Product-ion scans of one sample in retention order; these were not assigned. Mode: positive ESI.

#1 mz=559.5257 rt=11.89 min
strong (>30%): 559.5179
medium (5-30%): 113.0735 132.0809 158.9622 174.9523 216.9291 226.9464 249.1465 283.7345 303.2265 320.8621 348.3522 362.9322 418.2693 421.8750 427.1399 447.0098 527.4538 528.3134 557.3322 557.4401
weak (<5%): 556.3577

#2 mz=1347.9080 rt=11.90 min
strong (>30%): 685.4339 686.4346
medium (5-30%): 226.9513 687.4344 1347.8911
weak (<5%): 430.9073

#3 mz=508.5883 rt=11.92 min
strong (>30%): 508.5838
medium (5-30%): 162.9410 225.1151 254.2484 267.2236 284.3125 371.1640 403.1290 437.1717 437.2549 441.3051 443.2974 464.7144 471.4225 474.3264 491.5308 496.8441 505.3307 506.5214
weak (<5%): 226.9543 505.3831 506.5546

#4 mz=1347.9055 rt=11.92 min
strong (>30%): 685.4316 686.4352
medium (5-30%): 226.9501 508.9788 687.4409 688.4350
weak (<5%): 607.4065 688.1622 688.3293 726.4754 727.5414 821.0026 1157.7892 1171.8967 1216.7997

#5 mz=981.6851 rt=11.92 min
strong (>30%): 319.2209 685.4233
medium (5-30%): 226.9512 303.2780 304.9648 313.1831 315.1104 315.1897 315.2235 316.1130 317.0845 317.2048 320.1518 320.2298 321.1612 322.2177 323.1845 340.8413 362.9241 400.8984 424.2527 430.9160 496.8397 515.8986 551.8899 686.4406 809.8358 838.8385

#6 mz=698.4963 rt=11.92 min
strong (>30%): 226.9527 362.9200 430.9109 498.8922 698.4863
medium (5-30%): 158.9633 307.1512 309.2965 356.2671 362.2041 385.1570 478.3832 490.8780 551.3851 552.3295 566.8875 609.9498 629.5088 629.8434 634.8777 651.4249 663.4505 664.9282 665.4496 669.4549 695.4380 695.9906 696.6457

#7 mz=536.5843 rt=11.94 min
strong (>30%): 254.2800 282.2768 284.2953 285.2937 299.3123 534.5793
medium (5-30%): 123.1345 128.9523 158.9895 172.9807 199.0406 226.9552 228.0207 269.3031 286.3413 324.3467 327.3571 353.8033 354.3650 367.7359 405.2213 422.2260 470.9731 493.5681 516.4048 520.5580 532.3915 534.6578

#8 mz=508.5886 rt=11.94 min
strong (>30%): 158.1550 214.1210 226.9491 243.9309 256.2546 256.3024 267.1585 271.3250 306.9001 362.9278 371.1662 393.2131 439.1599 440.1538 441.3206 467.4855 505.3529 506.2932 506.3572 506.5212 506.5663

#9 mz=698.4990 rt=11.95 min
strong (>30%): 226.9517 430.9138 566.8876 698.4902
medium (5-30%): 158.9607 203.1156 294.9333 299.2055 342.2167 347.2456 362.9319 363.0302 383.0740 404.9089 494.5640 498.8929 519.7977 561.1102 563.1722 567.1179 632.4481 634.8727 664.4571 694.4807 694.7086 695.4408 695.4965 696.6360

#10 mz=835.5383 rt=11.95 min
strong (>30%): 226.9516 566.8894
medium (5-30%): 90.9225 158.9627 172.8289 173.0822 175.1416 176.1259 228.9533 235.2413 294.9385 362.9270 430.9143 431.9285 467.2747 489.7805 494.5734 498.8989 506.2928 525.8179 532.8784 564.9020 567.9097 634.8801 686.4298 702.8642 770.8489 793.1304

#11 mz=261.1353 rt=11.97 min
strong (>30%): 98.9190 178.9846 183.0648 219.0916 259.1105 259.2724

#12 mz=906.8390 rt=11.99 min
strong (>30%): 226.9508 362.9248
medium (5-30%): 158.9640 244.0960 247.1370 288.8291 294.9448 364.9139 430.9128 460.2232 494.5540 496.5742 498.8251 498.9034 520.2466 538.2482 566.8953 575.2472 606.2960 626.2859 631.2588 631.4584 634.8760 637.4236 702.8614 770.8458 903.5593 904.5714

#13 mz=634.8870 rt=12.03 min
strong (>30%): 226.9510 362.9271 430.9149
medium (5-30%): 137.1143 158.9639 158.9925 173.0938 235.1281 254.2825 269.2975 294.9353 296.3321 329.2079 333.9407 336.7359 363.9299 431.9108 432.9279 494.5616 498.9012 499.9135 500.9128 536.5714 549.5983 569.3016 600.8730 632.8455 632.9606

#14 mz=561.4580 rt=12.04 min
strong (>30%): 235.1304
medium (5-30%): 200.9494 226.9528 236.1341 237.1322 263.1623 319.2251 320.2357 321.2415 558.5590 559.3765 559.5170 559.5542
weak (<5%): 277.1771 312.8354

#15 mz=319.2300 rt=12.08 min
strong (>30%): 319.2266
medium (5-30%): 153.0841 317.1291
weak (<5%): 178.1501 184.8960 185.1098 191.0679 252.8737 270.8878 273.1461 279.7040 299.8924 303.1516 317.0838 317.2021

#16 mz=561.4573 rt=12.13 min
strong (>30%): 235.1314
medium (5-30%): 149.0934 194.1274 236.1353 319.2239 321.2371 558.5603 559.5155 559.5613
weak (<5%): 249.1462 320.2335

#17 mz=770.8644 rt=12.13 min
strong (>30%): 226.9521 430.9120 498.9028
medium (5-30%): 90.9788 108.0800 158.9648 228.9543 236.1376 249.1158 250.1503 250.1818 292.9608 339.1584 362.9256 432.9006 436.0134 453.3725 496.2476 499.8913 502.3175 518.3356 566.8911 634.8829 635.8890 676.8777 702.8689 767.1680 768.0636

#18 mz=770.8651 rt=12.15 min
strong (>30%): 158.9630 226.9516 362.9268 430.9136 498.9024 566.8875
medium (5-30%): 108.0827 179.8993 194.0529 226.9874 227.9496 228.9633 294.9391 320.2189 363.9425 437.1873 496.2564 499.9030 500.9180 501.9162 634.8788 636.8881 660.2979 701.3948 703.8611 760.1583 767.6721 770.8555

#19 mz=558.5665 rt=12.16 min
strong (>30%): 194.1263 235.1301 319.2245 558.5603
medium (5-30%): 110.0356 148.0838 149.0970 165.0903 170.0260 193.1132 195.1382 199.1342 209.1162 216.9255 236.1301 263.1643 281.2534 284.9132 292.2412 307.2184 320.2386 352.8959 357.1331 366.9404 435.3461 436.8574 555.3715 555.4897

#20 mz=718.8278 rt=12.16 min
strong (>30%): 158.9651 213.1359 226.9505 243.9436 252.9691 283.1758 310.9134 311.1451 322.1476 362.9198 379.9195 420.9693 430.9134 439.3359 447.9082 469.9134 470.9277 515.8737 516.8821 551.4996 566.9025 582.9019 634.8405 653.3918 686.4747 715.3998 716.3420 716.7980

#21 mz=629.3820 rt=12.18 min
strong (>30%): 125.0585 130.0192 155.0232 159.0025 188.9819 194.1692 227.0059 272.2585 275.2327 292.2962 295.0071 297.3233 320.3095 337.3149 354.9825 395.3614 422.9839 431.0127 435.1012 499.0344 530.6440 561.5909 595.0034 607.5610 626.6289 627.0645 627.5328 627.8621

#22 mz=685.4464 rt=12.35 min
strong (>30%): 685.4368
medium (5-30%): 158.9664 226.9147 226.9541 362.9234 432.8080 535.8263 682.4988 683.4343 683.5212
weak (<5%): 297.2761 342.8489 348.1980 348.9560 352.9079 375.1987 408.7653 416.3322 427.2531 434.3869 446.4022 564.6836 596.7795 615.1552 618.5855 665.5772 683.8820 683.9392

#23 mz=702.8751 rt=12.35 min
strong (>30%): 158.9646 226.9517 430.9145
medium (5-30%): 99.0463 131.9147 156.0035 156.0657 159.9683 227.9535 294.9714 295.0909 299.1594 362.9281 363.9255 430.9758 431.9209 451.3269 469.9274 485.6788 494.5744 498.9014 499.9076 503.0281 566.8882 634.8804 683.3304 698.9897 702.8747

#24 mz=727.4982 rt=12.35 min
strong (>30%): 685.4347 686.4354
medium (5-30%): 158.9685 184.8965 226.9501 240.1336 252.8858 311.2897 352.9004 420.8895 559.2440 632.5675 687.4433 710.2471
weak (<5%): 153.1630 159.9632 313.2063 315.1924 347.1961 371.1581 385.1790 422.8780 445.1668 446.8943 466.5211 605.3032 657.3747 659.9824

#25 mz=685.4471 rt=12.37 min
strong (>30%): 685.4371
medium (5-30%): 226.9556 683.4389
weak (<5%): 133.9820 158.9603 206.1228 214.1420 233.8253 244.1840 262.1127 265.9512 269.2066 276.9315 297.2859 325.3707 415.3536 430.9149 494.5612 498.9105 541.1317 573.4037 617.3231 619.5182 625.4789 628.1495 629.2873 635.3476 637.0543

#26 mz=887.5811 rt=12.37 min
strong (>30%): 887.5685
medium (5-30%): 146.1226 158.9659 200.9527 207.9613 226.9504 227.1543 265.1826 266.9745 325.1877 362.9286 494.5678 496.5805 513.3188 549.2521 550.2548 575.2772 577.2559 583.8925 591.2672 608.2648 609.2713 719.8891 753.9002 855.5377 883.7474 885.5522 885.6954

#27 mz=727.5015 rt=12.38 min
strong (>30%): 685.4362 686.4406
medium (5-30%): 226.9516 430.9103 687.4467
weak (<5%): 331.1977 375.1673 388.8641 421.2555 499.9078

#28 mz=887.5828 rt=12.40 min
strong (>30%): 158.9644 226.9483 362.9254 429.2937 430.9129 494.5664 550.2535 592.2665 609.2640 828.5528
medium (5-30%): 160.9809 218.9179 229.1133 241.9987 265.9697 466.5313 492.2641 520.9017 549.0657 549.2435 591.2542 610.2628 758.6259 827.5614 828.7198 829.5623 885.5494 885.6350

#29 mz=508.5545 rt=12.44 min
strong (>30%): 508.5499
medium (5-30%): 256.2616 284.2947 506.5486
weak (<5%): 135.1201 199.8088 231.0793 235.2059 236.7559 242.2873 256.2970 257.2695 266.2823 270.3163 276.8387 307.9694 322.3657 326.3082 371.1708 372.1767 374.9090 437.8107 439.0066 439.1525 440.1499 457.3285 505.3308 506.2930

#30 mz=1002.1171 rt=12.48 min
strong (>30%): 494.5667
medium (5-30%): 116.9259 135.0020 158.9617 226.9515 242.9415 294.9478 340.2478 362.9267 385.1548 393.2939 403.9303 430.9202 431.9091 447.9120 467.5394 495.5697 496.5778 508.5392 522.5838 536.5348 608.2580 729.9138 770.8568 862.1325 864.7626 871.7776 903.3065

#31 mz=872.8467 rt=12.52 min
strong (>30%): 226.9571 430.9177 566.8991
medium (5-30%): 109.1069 158.9661 212.2161 238.9015 291.3052 294.9476 362.9385 365.1372 378.8939 397.8952 466.5312 493.2845 498.9110 506.9655 526.4169 568.8838 590.8268 592.2753 593.2803 634.8879 702.8638 703.9162 762.2286 770.8522 830.2937

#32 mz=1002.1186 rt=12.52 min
strong (>30%): 494.5724 495.5797
medium (5-30%): 226.9553 420.8979 430.9149 496.5814
weak (<5%): 158.9659 308.2602 320.8658 481.4006 496.0997 552.8172 608.5172 935.8170

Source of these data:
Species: Cyanobacteria
Instrument: maXis
Study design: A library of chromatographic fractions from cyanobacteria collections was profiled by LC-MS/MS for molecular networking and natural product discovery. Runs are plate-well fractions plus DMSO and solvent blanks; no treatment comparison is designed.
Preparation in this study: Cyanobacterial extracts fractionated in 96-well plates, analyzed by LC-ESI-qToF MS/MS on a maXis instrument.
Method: LC-ESI-qToF MS/MS, maXis
Data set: Cyanobacteria
